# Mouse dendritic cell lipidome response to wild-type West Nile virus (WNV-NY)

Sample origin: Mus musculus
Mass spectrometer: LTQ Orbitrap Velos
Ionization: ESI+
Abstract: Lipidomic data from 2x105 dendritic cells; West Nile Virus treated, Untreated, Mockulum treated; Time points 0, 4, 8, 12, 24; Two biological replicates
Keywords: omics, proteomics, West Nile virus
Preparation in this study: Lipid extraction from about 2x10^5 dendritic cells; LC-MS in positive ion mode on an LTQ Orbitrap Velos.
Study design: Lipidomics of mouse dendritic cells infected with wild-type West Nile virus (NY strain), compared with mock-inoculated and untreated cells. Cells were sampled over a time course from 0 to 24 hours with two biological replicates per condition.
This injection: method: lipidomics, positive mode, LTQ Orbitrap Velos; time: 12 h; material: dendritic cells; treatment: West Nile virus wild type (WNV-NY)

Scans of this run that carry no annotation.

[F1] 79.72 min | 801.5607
203.0807 ... 7
219.1308 ... 100
560.2990 ... 3
728.4600 ... 8
782.7911 ... 2
783.7874 ... 12
784.5509 ... 23

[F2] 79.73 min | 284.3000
116.1477 ... 4
128.0802 ... 3
136.1409 ... 3
151.1828 ... 5
158.1568 ... 10
172.1826 ... 4
178.2193 ... 3
200.2217 ... 5
227.2724 ... 4
247.2400 ... 6
248.3149 ... 24
249.2850 ... 50
266.2546 ... 56
267.2607 ... 100

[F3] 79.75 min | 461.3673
99.1144 ... 42
141.0730 ... 72
149.0524 ... 8
155.0985 ... 41
289.1400 ... 100
301.7506 ... 3
303.1222 ... 86
303.7614 ... 4
307.2379 ... 29
321.2561 ... 27
401.3995 ... 3
425.3058 ... 5
443.3467 ... 12
444.3274 ... 6

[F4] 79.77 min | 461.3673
113.0884 ... 9
141.1479 ... 93
149.0616 ... 20
155.1564 ... 55
167.0535 ... 6
289.0782 ... 100
303.1733 ... 70
307.2322 ... 39
321.2709 ... 37
405.1792 ... 6
425.2166 ... 5
429.7760 ... 5
443.4063 ... 35
444.3934 ... 5

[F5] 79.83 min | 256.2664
137.1424 ... 8
157.9575 ... 15
179.9986 ... 27
186.1830 ... 17
194.1350 ... 5
196.0544 ... 18
198.1921 ... 13
200.2430 ... 17
211.0315 ... 5
221.1615 ... 10
224.0961 ... 5
228.2368 ... 47
238.1704 ... 100
239.0314 ... 33

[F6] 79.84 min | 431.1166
91.1284 ... 2
98.9853 ... 100
123.8432 ... 2
183.9279 ... 2
195.0366 ... 3
208.9555 ... 18
210.9521 ... 14
269.9470 ... 3
316.9291 ... 15
320.9233 ... 3
361.0309 ... 5
375.1727 ... 5
413.0806 ... 23
415.1609 ... 3

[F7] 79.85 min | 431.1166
208.9233 ... 13
210.8779 ... 7
222.0931 ... 5
237.0905 ... 54
289.1203 ... 7
318.9665 ... 65
320.9080 ... 100
321.9463 ... 14
341.1771 ... 7
343.0658 ... 35
371.1570 ... 17
375.1555 ... 62
413.1736 ... 66
414.2886 ... 21

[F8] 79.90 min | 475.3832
85.0906 ... 38
141.1019 ... 27
253.1327 ... 16
279.1853 ... 17
289.1777 ... 48
303.1781 ... 34
307.3205 ... 36
317.2108 ... 69
321.3198 ... 21
411.4790 ... 18
419.2913 ... 45
439.4157 ... 20
457.5396 ... 100
458.4282 ... 29

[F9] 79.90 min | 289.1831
98.9855 ... 11
106.0870 ... 16
116.9101 ... 21
121.0298 ... 12
125.0015 ... 9
132.9052 ... 8
144.9417 ... 14
160.9791 ... 8
162.9751 ... 12
172.9734 ... 68
173.9731 ... 10
174.9161 ... 100
190.9829 ... 7
229.0365 ... 9

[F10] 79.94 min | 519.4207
241.1725 ... 8
256.1519 ... 8
283.3004 ... 8
297.0237 ... 9
371.3515 ... 9
407.3680 ... 9
411.3224 ... 8
417.3635 ... 10
483.4088 ... 11
491.3784 ... 8
501.5030 ... 100
502.4602 ... 33
503.2764 ... 26
510.9058 ... 16

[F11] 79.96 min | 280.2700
95.0866 ... 6
109.1024 ... 6
114.0926 ... 4
123.1182 ... 5
128.1083 ... 4
135.1183 ... 4
142.1241 ... 4
149.1340 ... 4
151.1496 ... 4
165.1655 ... 5
179.1813 ... 5
245.2291 ... 34
263.2397 ... 59
280.2666 ... 100

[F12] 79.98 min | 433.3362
98.9853 ... 46
130.8712 ... 4
147.0599 ... 4
147.1185 ... 9
149.0248 ... 100
164.0817 ... 5
208.9554 ... 7
210.9529 ... 10
223.0556 ... 4
244.9999 ... 21
250.1611 ... 5
321.0321 ... 9
377.0957 ... 16
409.4548 ... 4

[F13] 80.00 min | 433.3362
85.0643 ... 39
99.1385 ... 17
127.1154 ... 66
141.0707 ... 56
148.9670 ... 22
275.1322 ... 70
279.1260 ... 10
289.1217 ... 100
293.1847 ... 20
307.2285 ... 22
320.9389 ... 41
323.0153 ... 14
377.1176 ... 39
415.3928 ... 13

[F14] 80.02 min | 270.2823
144.1602 ... 2
158.1715 ... 100
159.2034 ... 9
163.1332 ... 3
172.2006 ... 3
173.2050 ... 4
211.2027 ... 2
224.2534 ... 4
235.1520 ... 3
238.2964 ... 3
253.2306 ... 14

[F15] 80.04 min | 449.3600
141.1187 ... 96
142.1232 ... 77
143.0790 ... 19
289.1988 ... 33
290.2184 ... 100
291.1558 ... 78
307.2262 ... 12
308.2607 ... 31
309.2886 ... 50
393.1667 ... 9
394.3182 ... 7
413.4476 ... 8
431.3669 ... 29
432.3517 ... 14

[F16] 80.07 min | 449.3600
141.0727 ... 71
142.1262 ... 53
143.1523 ... 17
289.1361 ... 32
290.2294 ... 100
291.1353 ... 82
307.1733 ... 6
308.2569 ... 31
309.2506 ... 26
389.2577 ... 9
393.1324 ... 9
431.4585 ... 45
432.3954 ... 12
433.1882 ... 8

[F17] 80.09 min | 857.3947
237.0688 ... 18
433.5239 ... 14
439.3114 ... 13
460.6750 ... 13
533.7943 ... 16
571.2784 ... 12
582.9725 ... 13
711.6381 ... 15
766.9446 ... 15
781.4059 ... 18
786.8767 ... 20
794.8229 ... 28
838.6997 ... 35
839.8600 ... 100

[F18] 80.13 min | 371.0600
129.0063 ... 6
147.0844 ... 6
161.1247 ... 2
195.0103 ... 21
203.1451 ... 3
241.2027 ... 7
259.1827 ... 23
287.0023 ... 3
295.0381 ... 11
310.9633 ... 8
313.0506 ... 2
329.0066 ... 100
353.0737 ... 20
355.1393 ... 23

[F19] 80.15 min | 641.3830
195.0657 ... 100
283.2692 ... 15
323.2474 ... 11
329.3043 ... 14
354.0932 ... 8
580.7179 ... 28
585.3477 ... 34
606.3943 ... 10
607.6245 ... 14
613.6808 ... 11
622.5918 ... 23
623.4816 ... 65
624.4782 ... 37
625.5309 ... 10

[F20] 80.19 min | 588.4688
142.0275 ... 36
252.2440 ... 14
303.2838 ... 12
370.1929 ... 13
383.3109 ... 10
398.2418 ... 20
400.2708 ... 15
421.1063 ... 14
461.3312 ... 17
475.0438 ... 17
552.7363 ... 14
553.4183 ... 13
570.5293 ... 100
571.6208 ... 70

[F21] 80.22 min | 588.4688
142.0618 ... 62
149.1247 ... 12
233.1460 ... 10
304.3269 ... 13
334.2534 ... 13
352.9919 ... 17
407.0348 ... 10
442.4299 ... 16
461.2102 ... 13
528.1031 ... 22
532.3885 ... 11
553.3363 ... 22
570.5085 ... 100
571.3950 ... 61

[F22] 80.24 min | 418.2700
165.1374 ... 32
182.2365 ... 22
251.1435 ... 24
275.1081 ... 17
280.3365 ... 10
303.1342 ... 15
305.1483 ... 12
341.3197 ... 12
358.1492 ... 10
361.2431 ... 39
362.0883 ... 100
383.2492 ... 12
400.3980 ... 80
401.2419 ... 74

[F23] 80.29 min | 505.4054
237.1730 ... 3
255.2300 ... 3
263.2165 ... 2
281.2616 ... 4
377.3507 ... 3
417.2432 ... 5
445.2741 ... 4
446.4693 ... 8
449.1775 ... 3
451.4051 ... 3
471.6633 ... 3
478.0194 ... 17
487.3802 ... 35
488.3494 ... 100

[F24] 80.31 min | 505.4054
235.0520 ... 5
255.2540 ... 8
269.3261 ... 6
283.1957 ... 5
355.2082 ... 5
415.4312 ... 4
433.4350 ... 5
445.3352 ... 9
469.5251 ... 6
478.3542 ... 6
487.4525 ... 51
488.3116 ... 100
489.2970 ... 6
496.7708 ... 4

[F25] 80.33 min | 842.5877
547.5980 ... 23
571.8275 ... 20
585.5077 ... 24
599.5885 ... 29
641.6641 ... 20
687.5850 ... 21
702.9585 ... 27
766.7617 ... 49
781.7872 ... 27
787.9991 ... 22
795.6736 ... 20
806.4928 ... 38
824.1881 ... 84
825.0339 ... 100

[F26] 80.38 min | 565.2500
241.1763 ... 4
271.2189 ... 14
279.1774 ... 4
281.2987 ... 51
282.2386 ... 13
299.2891 ... 17
309.3585 ... 56
327.4007 ... 14
335.2924 ... 19
371.0876 ... 5
453.0513 ... 5
509.2168 ... 100
547.5922 ... 22
548.3819 ... 5

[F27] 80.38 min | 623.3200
117.0112 ... 18
147.1182 ... 4
272.2119 ... 4
273.2147 ... 6
336.1833 ... 5
353.1914 ... 4
361.1010 ... 8
417.1622 ... 11
429.0701 ... 6
433.1581 ... 11
434.1615 ... 23
435.1662 ... 10
511.1952 ... 8
623.3234 ... 100

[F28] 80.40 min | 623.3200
242.1997 ... 5
272.2525 ... 5
336.2319 ... 10
337.2282 ... 10
361.1300 ... 12
417.2169 ... 73
434.2001 ... 7
435.1646 ... 5
510.2576 ... 19
511.2237 ... 24
565.7194 ... 6
566.3978 ... 19
567.2979 ... 100
605.5276 ... 8

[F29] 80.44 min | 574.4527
128.1025 ... 84
143.0758 ... 11
308.2600 ... 16
369.3463 ... 23
376.1976 ... 11
388.8512 ... 15
447.3534 ... 19
469.3826 ... 14
485.4619 ... 15
500.3598 ... 13
514.2301 ... 60
515.3427 ... 15
556.4594 ... 100
557.4880 ... 67

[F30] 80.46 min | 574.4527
128.1593 ... 65
291.1653 ... 22
333.3820 ... 19
399.3741 ... 31
434.1199 ... 40
435.1698 ... 23
447.4362 ... 29
461.4162 ... 21
501.2863 ... 54
514.4671 ... 44
531.2585 ... 41
532.2421 ... 26
556.4512 ... 100
557.4521 ... 70

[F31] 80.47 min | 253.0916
95.0867 ... 7
98.9854 ... 7
108.9277 ... 100
109.1023 ... 15
116.9692 ... 95
132.9644 ... 66
149.1346 ... 10
150.9571 ... 33
168.9857 ... 54
193.0041 ... 15
197.1209 ... 7
211.0324 ... 20
235.1106 ... 41
236.0842 ... 11

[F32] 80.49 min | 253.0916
123.0774 ... 9
165.1279 ... 10
169.0378 ... 11
177.0292 ... 10
193.0164 ... 89
195.1278 ... 26
197.2362 ... 9
207.1900 ... 24
209.2389 ... 8
211.0187 ... 100
217.2001 ... 20
221.0643 ... 9
235.0950 ... 84
236.2565 ... 9

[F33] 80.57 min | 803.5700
219.1202 ... 100
220.1278 ... 94
221.1288 ... 19
522.2653 ... 7
562.3315 ... 11
658.4465 ... 7
673.1404 ... 7
674.2935 ... 7
709.3944 ... 14
730.2106 ... 17
768.7821 ... 7
785.0135 ... 11
785.7219 ... 47
786.5717 ... 96

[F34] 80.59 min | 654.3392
500.5153 ... 2
597.5179 ... 3
598.2154 ... 4
599.3371 ... 3
637.2428 ... 100
638.0139 ... 5

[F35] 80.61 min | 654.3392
522.2236 ... 2
597.8483 ... 3
619.3905 ... 2
636.8109 ... 14
637.4785 ... 100
645.9386 ... 4

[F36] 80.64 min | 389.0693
155.1633 ... 12
167.1401 ... 19
180.9553 ... 12
235.2286 ... 15
259.3237 ... 16
277.1415 ... 21
279.3166 ... 15
329.2934 ... 25
333.2343 ... 15
346.3239 ... 13
347.1641 ... 19
371.2624 ... 100
372.2717 ... 65
373.1618 ... 30

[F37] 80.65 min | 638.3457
337.0276 ... 4
393.0908 ... 9
394.0927 ... 7
470.1280 ... 2
525.1844 ... 8
526.1884 ... 26
581.2477 ... 15
582.2519 ... 100

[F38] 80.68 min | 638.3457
526.2332 ... 3
581.3089 ... 12
582.2703 ... 100
583.1894 ... 6
620.4162 ... 3
621.3813 ... 16

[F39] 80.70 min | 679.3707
195.0815 ... 15
215.2393 ... 13
368.3793 ... 16
454.3500 ... 18
565.5232 ... 20
567.0566 ... 22
619.4586 ... 18
620.7529 ... 12
633.5345 ... 17
643.7549 ... 13
645.7802 ... 18
661.2034 ... 14
661.8058 ... 100
662.4988 ... 87

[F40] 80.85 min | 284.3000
128.1512 ... 3
136.1628 ... 3
164.1249 ... 3
172.1839 ... 4
185.1824 ... 3
214.2310 ... 3
227.1640 ... 3
247.3126 ... 7
248.3034 ... 20
249.2805 ... 46
256.3208 ... 11
265.3284 ... 3
266.2551 ... 30
267.2691 ... 100

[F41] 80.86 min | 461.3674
141.0822 ... 60
148.9968 ... 9
155.0786 ... 46
167.1810 ... 3
289.1046 ... 100
301.2655 ... 2
303.1188 ... 64
307.1750 ... 35
321.2351 ... 26
417.4368 ... 3
425.0844 ... 2
443.4529 ... 12
444.3761 ... 8
452.9990 ... 4

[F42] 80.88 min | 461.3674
83.0974 ... 9
97.0436 ... 2
99.1145 ... 41
113.1473 ... 5
141.0811 ... 70
149.0021 ... 16
155.0793 ... 49
289.0995 ... 100
291.2802 ... 2
303.1289 ... 76
307.2367 ... 37
317.2565 ... 2
321.1361 ... 39
443.4848 ... 14

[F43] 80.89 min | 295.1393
92.8725 ... 13
95.0863 ... 21
116.9690 ... 61
120.9709 ... 12
123.9189 ... 14
168.9108 ... 15
178.9754 ... 100
180.9180 ... 64
229.8471 ... 15
235.8958 ... 15
277.2030 ... 14
279.9208 ... 12

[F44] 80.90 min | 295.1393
99.0010 ... 6
123.0797 ... 5
151.0528 ... 5
183.1333 ... 7
197.2163 ... 6
235.0271 ... 14
237.0619 ... 17
239.2770 ... 6
251.2559 ... 7
253.1339 ... 12
263.2712 ... 5
267.2176 ... 6
277.1740 ... 100
278.2177 ... 27

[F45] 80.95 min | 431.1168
98.9852 ... 100
116.1500 ... 3
167.8968 ... 3
208.9552 ... 21
210.9521 ... 14
227.2202 ... 3
297.2809 ... 3
316.9289 ... 18
319.1100 ... 4
323.0552 ... 3
361.0298 ... 10
367.0872 ... 3
375.1756 ... 6
413.0807 ... 34

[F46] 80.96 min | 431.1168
208.8339 ... 14
211.0048 ... 10
237.0822 ... 53
282.8097 ... 5
311.2854 ... 7
318.8949 ... 33
320.8439 ... 100
322.0205 ... 10
342.1012 ... 9
343.1113 ... 16
371.2084 ... 7
375.3079 ... 58
413.3658 ... 83
414.3358 ... 18

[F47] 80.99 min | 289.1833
106.0873 ... 12
116.9101 ... 19
121.0295 ... 12
125.0010 ... 9
144.9414 ... 12
160.9772 ... 6
162.9744 ... 9
172.9732 ... 100
174.9161 ... 98
175.9185 ... 7
175.9330 ... 6
224.9667 ... 10
229.0363 ... 24
284.1957 ... 6

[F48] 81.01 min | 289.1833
163.0861 ... 20
173.0728 ... 8
179.9450 ... 5
225.1163 ... 6
226.9994 ... 20
229.0612 ... 48
230.1162 ... 9
231.2792 ... 12
233.1703 ... 10
245.0711 ... 6
255.0335 ... 8
262.0669 ... 5
271.1710 ... 100
272.3364 ... 11

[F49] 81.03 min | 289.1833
121.1256 ... 15
123.1667 ... 15
159.1945 ... 21
165.0125 ... 16
166.1116 ... 38
228.1364 ... 20
229.0298 ... 78
230.0984 ... 68
230.8952 ... 14
243.2837 ... 59
247.2227 ... 45
271.2106 ... 100
272.2036 ... 17
287.1048 ... 20

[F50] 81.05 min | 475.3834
141.0384 ... 63
155.1878 ... 58
167.1305 ... 22
169.2049 ... 32
238.0761 ... 24
289.2686 ... 35
303.1738 ... 49
307.2194 ... 20
317.3074 ... 40
321.2560 ... 28
417.2535 ... 21
419.0995 ... 32
457.4670 ... 100
458.2536 ... 19

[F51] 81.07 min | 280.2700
95.0866 ... 6
109.1024 ... 6
114.0926 ... 4
123.1181 ... 5
128.1083 ... 5
135.1182 ... 4
142.1241 ... 4
149.1341 ... 4
151.1498 ... 4
165.1655 ... 5
179.1814 ... 4
245.2291 ... 34
263.2397 ... 56
280.2666 ... 100

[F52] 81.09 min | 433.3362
98.9273 ... 4
98.9852 ... 52
147.1181 ... 11
149.0248 ... 100
167.0346 ... 5
167.8873 ... 4
208.9541 ... 5
210.9521 ... 12
244.9993 ... 21
316.9173 ... 4
317.2221 ... 4
329.0350 ... 4
377.0948 ... 11
417.9944 ... 4

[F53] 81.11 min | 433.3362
127.0662 ... 57
141.0650 ... 63
148.9896 ... 19
275.0642 ... 100
279.1783 ... 7
289.1128 ... 77
293.3049 ... 17
307.2076 ... 20
320.9576 ... 19
322.9723 ... 16
373.2007 ... 5
377.2274 ... 19
415.4129 ... 21
416.3259 ... 11

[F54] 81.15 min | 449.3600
99.0485 ... 33
141.0907 ... 83
142.1051 ... 66
143.1788 ... 21
289.1934 ... 33
290.1444 ... 100
291.1650 ... 99
308.1892 ... 51
309.2601 ... 27
389.2149 ... 12
391.3651 ... 7
393.2319 ... 6
432.3778 ... 18
433.1967 ... 8

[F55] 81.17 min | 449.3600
98.9996 ... 21
141.0848 ... 81
142.1001 ... 57
143.0528 ... 10
149.9242 ... 9
289.1445 ... 37
290.1626 ... 70
291.1650 ... 100
308.1866 ... 23
309.1902 ... 33
389.2635 ... 15
393.1497 ... 15
413.4159 ... 7
431.4541 ... 34

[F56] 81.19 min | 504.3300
411.2219 ... 2
444.3012 ... 2
446.3307 ... 2
486.5297 ... 13
487.2852 ... 100
487.9941 ... 2

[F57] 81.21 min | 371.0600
116.9693 ... 13
118.9849 ... 2
159.0166 ... 3
161.0324 ... 2
195.0382 ... 100
252.9578 ... 2
268.9527 ... 8
311.0000 ... 10
329.0107 ... 14
353.0476 ... 5
371.0583 ... 8

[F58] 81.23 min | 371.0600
129.0474 ... 4
147.0493 ... 3
160.9633 ... 2
194.9810 ... 26
237.0587 ... 3
241.0150 ... 5
259.1584 ... 14
268.9426 ... 3
294.9714 ... 11
310.9108 ... 9
328.9608 ... 100
329.9636 ... 3
353.0859 ... 16
355.0440 ... 12

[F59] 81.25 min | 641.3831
195.0165 ... 100
392.0747 ... 15
488.1673 ... 18
582.5148 ... 12
583.6506 ... 24
584.3743 ... 13
585.3568 ... 16
597.4109 ... 18
606.4102 ... 18
607.7695 ... 16
623.5553 ... 91
624.4474 ... 88
625.1021 ... 14
632.5553 ... 38

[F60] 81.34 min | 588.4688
128.1443 ... 15
142.1145 ... 40
370.1417 ... 25
459.1276 ... 9
461.9822 ... 8
500.3940 ... 9
528.4373 ... 8
529.3060 ... 18
540.5044 ... 8
545.3945 ... 17
570.5076 ... 63
571.4706 ... 100
572.2455 ... 21
579.5977 ... 10

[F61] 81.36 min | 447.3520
99.1134 ... 18
141.0313 ... 75
148.9475 ... 6
167.0810 ... 2
287.7589 ... 3
289.0803 ... 100
307.1556 ... 33

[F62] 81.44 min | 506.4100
283.1524 ... 6
299.1834 ... 15
340.0743 ... 7
446.4660 ... 14
447.4532 ... 91
448.1304 ... 11
461.3527 ... 16
462.2220 ... 12
464.4703 ... 8
471.4456 ... 15
479.3000 ... 8
488.2919 ... 58
489.4319 ... 100
497.4309 ... 8

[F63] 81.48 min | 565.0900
215.1425 ... 4
271.1984 ... 8
279.1982 ... 5
282.3117 ... 7
309.2973 ... 46
310.2544 ... 10
335.1910 ... 14
371.1444 ... 13
433.3903 ... 2
453.0711 ... 3
505.5585 ... 3
509.2080 ... 100
547.7178 ... 18
548.5215 ... 7

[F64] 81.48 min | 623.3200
117.0112 ... 15
271.2083 ... 5
272.2113 ... 5
273.2157 ... 4
280.1212 ... 4
361.0996 ... 8
417.1642 ... 9
429.0694 ... 10
433.1593 ... 7
434.1614 ... 18
435.1638 ... 10
510.1949 ... 4
511.1981 ... 10
623.3230 ... 100

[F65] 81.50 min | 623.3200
272.2419 ... 9
336.3091 ... 7
337.1426 ... 9
361.0182 ... 9
417.1581 ... 91
429.1266 ... 10
433.2624 ... 8
434.1503 ... 7
435.2422 ... 7
510.2151 ... 24
511.2028 ... 36
566.2955 ... 18
567.2442 ... 100
605.9395 ... 7

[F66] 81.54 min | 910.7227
328.1745 ... 28
424.0774 ... 34
608.6842 ... 54
650.5029 ... 50
656.7952 ... 35
754.9342 ... 52
757.4750 ... 52
831.8374 ... 25
854.0066 ... 87
864.8792 ... 74
876.1123 ... 37
888.0305 ... 32
893.1173 ... 100
903.8622 ... 22

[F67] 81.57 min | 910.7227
297.1702 ... 15
488.4420 ... 21
608.7024 ... 19
611.5563 ... 22
628.7389 ... 23
629.5424 ... 28
650.5759 ... 39
653.1929 ... 19
660.6257 ... 21
833.1340 ... 22
850.8634 ... 20
858.9528 ... 31
875.3085 ... 26
893.0219 ... 100

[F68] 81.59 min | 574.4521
128.0703 ... 75
283.2858 ... 18
298.1839 ... 18
367.4482 ... 14
414.4121 ... 22
447.3393 ... 27
487.4580 ... 21
505.7342 ... 13
512.4099 ... 15
514.2227 ... 18
529.9875 ... 20
554.7233 ... 19
556.5381 ... 100
557.4358 ... 59

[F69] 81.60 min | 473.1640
94.9612 ... 7
108.0487 ... 7
116.9690 ... 31
121.9320 ... 7
182.1583 ... 7
195.0376 ... 100
226.1234 ... 7
229.9162 ... 6
237.0859 ... 33
249.8727 ... 6
274.7373 ... 6
383.0990 ... 6
405.2513 ... 7
454.7657 ... 6

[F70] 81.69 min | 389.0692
137.0586 ... 9
149.0068 ... 8
159.1505 ... 8
277.2270 ... 8
292.2453 ... 6
304.3684 ... 11
331.3364 ... 7
332.1857 ... 6
353.1848 ... 6
354.2000 ... 15
360.0597 ... 8
361.2558 ... 10
371.3347 ... 100
372.3486 ... 31

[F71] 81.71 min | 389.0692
137.0588 ... 4
148.9206 ... 5
245.2129 ... 4
262.2075 ... 5
329.2570 ... 7
331.1885 ... 6
333.2990 ... 4
342.0934 ... 6
353.3760 ... 5
354.1232 ... 4
361.3669 ... 4
370.3428 ... 9
371.1973 ... 100
372.2439 ... 26

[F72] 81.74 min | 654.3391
311.3152 ... 4
535.7355 ... 2
598.3480 ... 8
608.3551 ... 2
635.6725 ... 3
637.2939 ... 100

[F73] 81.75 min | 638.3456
337.0262 ... 2
338.0305 ... 2
393.0898 ... 9
394.0926 ... 7
470.1289 ... 2
525.1845 ... 8
526.1882 ... 28
581.2487 ... 12
582.2514 ... 100

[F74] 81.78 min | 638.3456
526.1680 ... 4
581.2812 ... 14
582.2481 ... 100
583.3328 ... 5
621.2293 ... 14

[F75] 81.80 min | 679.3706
239.1868 ... 14
328.2593 ... 15
357.3571 ... 12
451.1734 ... 12
465.5061 ... 15
549.3506 ... 17
581.2927 ... 17
601.6328 ... 12
619.3085 ... 19
621.4478 ... 56
623.4443 ... 22
650.9598 ... 14
661.6462 ... 100
662.5093 ... 100

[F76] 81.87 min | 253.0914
95.0869 ... 10
98.9849 ... 10
108.9277 ... 100
116.9692 ... 85
123.1182 ... 9
126.9378 ... 14
132.9642 ... 65
150.9572 ... 35
150.9757 ... 12
168.9856 ... 90
193.0044 ... 28
193.0206 ... 8
211.0334 ... 44
235.1109 ... 34

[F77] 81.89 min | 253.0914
111.1392 ... 10
123.1647 ... 10
147.1513 ... 6
177.0923 ... 8
189.1308 ... 6
193.0255 ... 100
195.1216 ... 11
197.1522 ... 12
210.9736 ... 77
217.2484 ... 15
221.1753 ... 7
225.1690 ... 7
235.1849 ... 99
236.2113 ... 15

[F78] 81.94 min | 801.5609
203.0888 ... 8
219.1533 ... 100
560.2044 ... 5
727.8469 ... 4
728.5735 ... 9
784.0123 ... 16
784.6675 ... 21

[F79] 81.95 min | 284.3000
115.0605 ... 3
127.1254 ... 3
135.1013 ... 3
137.1570 ... 3
178.1970 ... 3
179.2239 ... 4
185.2405 ... 3
186.1911 ... 4
214.1809 ... 3
247.2147 ... 7
248.2401 ... 26
249.2365 ... 57
266.2578 ... 52
267.2601 ... 100

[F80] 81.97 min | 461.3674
99.0500 ... 36
113.1339 ... 7
141.0751 ... 75
149.0342 ... 8
155.0856 ... 58
167.1308 ... 3
289.2487 ... 100
303.0791 ... 91
307.2397 ... 49
321.1290 ... 44
401.3137 ... 4
403.2949 ... 4
443.2622 ... 11
444.2704 ... 5

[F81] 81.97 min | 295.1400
95.0862 ... 26
109.1016 ... 22
114.0515 ... 20
116.9697 ... 62
117.0761 ... 16
123.0255 ... 17
125.0980 ... 16
150.9435 ... 20
154.0530 ... 16
165.1692 ... 16
178.9754 ... 75
180.9181 ... 100
235.2006 ... 16
277.2023 ... 20

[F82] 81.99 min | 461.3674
85.0739 ... 27
99.0725 ... 40
141.1143 ... 81
149.0027 ... 10
155.1084 ... 65
289.1494 ... 100
303.1039 ... 81
307.1837 ... 40
321.3087 ... 35
401.1748 ... 5
405.2788 ... 4
411.4928 ... 3
443.3463 ... 11
444.4422 ... 5

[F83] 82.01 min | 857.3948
237.1942 ... 45
561.3365 ... 45
568.4567 ... 35
582.4686 ... 46
587.3866 ... 35
600.5690 ... 44
792.7850 ... 54
796.4463 ... 52
797.7825 ... 73
804.7979 ... 35
820.8488 ... 35
826.1831 ... 38
838.9402 ... 69
839.8611 ... 100

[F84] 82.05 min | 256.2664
102.0389 ... 18
125.0804 ... 8
130.0916 ... 10
154.0067 ... 8
177.2242 ... 9
180.0373 ... 18
192.0705 ... 11
196.2281 ... 31
210.0344 ... 10
214.0693 ... 13
224.2818 ... 15
227.1689 ... 9
238.1109 ... 100
239.1611 ... 32

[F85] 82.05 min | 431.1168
93.9491 ... 2
98.9852 ... 100
115.1403 ... 2
121.8733 ... 2
157.0028 ... 2
188.1044 ... 3
195.0370 ... 4
203.1456 ... 3
208.9553 ... 22
210.9524 ... 10
316.9281 ... 18
361.0307 ... 7
375.1728 ... 4
413.0814 ... 32

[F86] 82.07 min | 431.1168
99.1289 ... 5
163.0239 ... 5
208.9689 ... 11
211.1402 ... 4
237.0315 ... 69
318.9065 ... 42
320.9417 ... 74
342.1812 ... 5
343.0791 ... 13
371.1841 ... 11
375.1337 ... 58
395.3105 ... 5
413.1067 ... 100
414.3024 ... 24

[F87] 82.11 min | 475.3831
113.1040 ... 23
155.1964 ... 27
211.0966 ... 17
289.2495 ... 20
303.2777 ... 37
307.1501 ... 28
317.3065 ... 43
321.1844 ... 20
335.3395 ... 36
415.2454 ... 23
417.3617 ... 18
419.2607 ... 43
457.5319 ... 100
458.4132 ... 38

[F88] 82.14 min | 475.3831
141.1458 ... 25
148.9712 ... 24
155.1687 ... 36
169.1921 ... 21
238.1047 ... 20
289.1925 ... 55
294.2198 ... 17
303.1269 ... 30
307.2491 ... 48
317.2589 ... 34
327.2051 ... 19
419.3220 ... 39
457.4323 ... 100
458.3869 ... 30

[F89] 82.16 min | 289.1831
107.1307 ... 18
135.0804 ... 11
149.1593 ... 8
185.0664 ... 15
215.2544 ... 10
217.1089 ... 8
228.2160 ... 10
229.0363 ... 77
230.0306 ... 26
233.2072 ... 16
245.2664 ... 8
253.2112 ... 9
271.2181 ... 100
272.2982 ... 23

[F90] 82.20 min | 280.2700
95.0866 ... 6
109.1024 ... 6
114.0926 ... 4
123.1182 ... 5
128.1084 ... 5
142.1241 ... 4
149.1341 ... 4
151.1498 ... 4
163.1498 ... 4
165.1656 ... 5
179.1814 ... 5
245.2291 ... 33
263.2398 ... 57
280.2666 ... 100

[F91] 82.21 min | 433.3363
90.9940 ... 4
98.9854 ... 38
112.8815 ... 3
144.1688 ... 3
147.1184 ... 8
149.0249 ... 100
208.9560 ... 8
210.9511 ... 9
244.9997 ... 17
279.9636 ... 3
321.0291 ... 4
342.1673 ... 3
377.0921 ... 9
415.2459 ... 5
